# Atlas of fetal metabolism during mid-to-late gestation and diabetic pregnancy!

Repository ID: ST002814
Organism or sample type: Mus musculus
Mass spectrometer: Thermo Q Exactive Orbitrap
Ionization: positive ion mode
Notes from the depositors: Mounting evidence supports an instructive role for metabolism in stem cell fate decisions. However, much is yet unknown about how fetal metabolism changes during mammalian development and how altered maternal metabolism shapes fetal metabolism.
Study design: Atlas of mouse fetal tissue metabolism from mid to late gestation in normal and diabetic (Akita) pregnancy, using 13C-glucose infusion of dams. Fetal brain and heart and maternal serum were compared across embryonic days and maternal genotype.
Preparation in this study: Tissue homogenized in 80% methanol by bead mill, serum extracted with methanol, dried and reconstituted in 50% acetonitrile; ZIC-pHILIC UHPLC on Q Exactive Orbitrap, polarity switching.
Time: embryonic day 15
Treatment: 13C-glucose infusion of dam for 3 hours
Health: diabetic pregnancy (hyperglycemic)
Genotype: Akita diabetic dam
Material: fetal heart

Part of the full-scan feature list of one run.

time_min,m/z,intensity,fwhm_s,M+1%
16.03,640.834,3.1e4,14,-
16.03,671.834,2.9e4,14,-
16.03,693.816,2.9e4,17,-
16.03,892.782,2.8e4,17,-
16.03,735.807,2.7e4,17,-
16.03,651.826,2.5e4,14,-
16.03,713.825,2.4e4,24,-
16.03,598.843,2.3e4,14,-
16.03,629.844,2.3e4,14,-
16.03,838.768,2.2e4,17,-
16.03,755.817,2.2e4,14,-
16.03,704.807,1.8e4,14,-
16.03,662.816,1.7e4,17,-
16.03,84.912,1.6e4,24,-
16.03,788.790,1.4e4,17,-
16.03,567.843,1.4e4,14,-
16.03,620.824,9.6e3,24,-
16.03,405.200,8.8e3,313,-
16.08,542.857,1.2e5,17,-
16.08,356.856,9.9e4,17,-
16.08,648.822,6.8e4,18,-
16.08,732.804,6.7e4,18,-
16.08,128.969,6.5e4,17,-
16.08,418.856,6.4e4,17,-
16.08,564.839,6.3e4,17,-
16.08,396.849,6.1e4,14,-
16.08,480.857,5.7e4,17,-
16.08,502.839,5.5e4,14,-
16.08,816.786,4.9e4,18,-
16.08,670.804,4.4e4,18,-
16.08,440.839,4.3e4,14,-
16.08,586.821,4.3e4,14,-
16.08,462.820,4.3e4,14,-
16.08,900.769,3.9e4,14,-
16.08,626.840,3.9e4,14,-
16.08,710.822,3.5e4,18,-
16.08,754.786,3.1e4,14,-
16.08,692.785,3.0e4,10,-
16.08,168.969,2.6e4,21,-
16.08,608.802,2.5e4,14,-
16.08,984.751,2.2e4,14,-
16.08,568.785,2.2e4,14,-
16.08,794.805,2.1e4,14,-
16.08,714.768,2.1e4,21,-
16.08,866.762,1.7e4,21,-
16.08,128.914,1.6e4,24,-
16.14,228.910,1.5e5,17,-
16.14,290.910,1.3e5,17,-
16.14,396.874,1.3e5,17,-
16.14,186.918,9.2e4,17,-
16.14,374.892,8.8e4,17,-
16.14,268.902,7.5e4,17,-
16.14,664.795,5.4e4,14,-
16.14,748.778,5.0e4,14,-
16.14,144.946,3.9e4,21,-
16.14,458.875,3.7e4,17,-
16.14,252.890,3.2e4,17,-
16.14,642.814,2.7e4,14,-
16.14,726.795,2.6e4,14,-
16.14,314.890,2.2e4,14,-
16.20,306.858,1.5e5,18,-
16.20,350.848,1.4e5,14,-
16.20,412.848,9.0e4,18,-
16.20,558.831,8.4e4,17,-
16.20,372.830,7.1e4,14,-
16.20,596.787,6.3e4,14,-
16.20,580.813,5.4e4,17,-
16.20,680.769,5.1e4,14,-
16.20,390.866,5.0e4,18,-
16.20,434.831,3.9e4,14,-
16.20,496.831,3.8e4,14,-
16.20,474.849,3.5e4,18,-
16.20,780.726,3.1e4,17,-
16.20,534.786,2.8e4,14,-
16.20,658.787,2.6e4,14,-
16.20,618.769,2.6e4,10,-
16.20,428.798,2.2e4,42,-
16.20,308.856,2.1e4,21,-
16.20,472.786,2.0e4,14,-
16.20,352.846,1.7e4,18,-
16.20,228.007,1.4e4,35,-
16.20,222.917,1.3e4,14,-
16.26,244.884,1.2e5,25,-
16.26,306.884,1.2e5,25,-
16.26,322.832,1.1e5,42,-
16.26,80.954,9.7e4,28,-
16.26,366.822,9.6e4,42,-
16.26,428.822,8.3e4,42,-
16.26,574.805,8.3e4,17,-
16.26,612.761,5.8e4,38,14
16.26,268.864,5.5e4,21,-
16.26,696.743,4.5e4,14,-
16.26,160.879,4.2e4,28,-
16.26,144.922,4.1e4,21,-
16.26,388.804,4.0e4,42,-
16.26,512.805,3.5e4,38,-
16.26,284.876,3.5e4,21,-
16.26,490.823,3.4e4,42,-
16.26,796.699,3.2e4,31,-
16.26,450.805,3.0e4,17,-
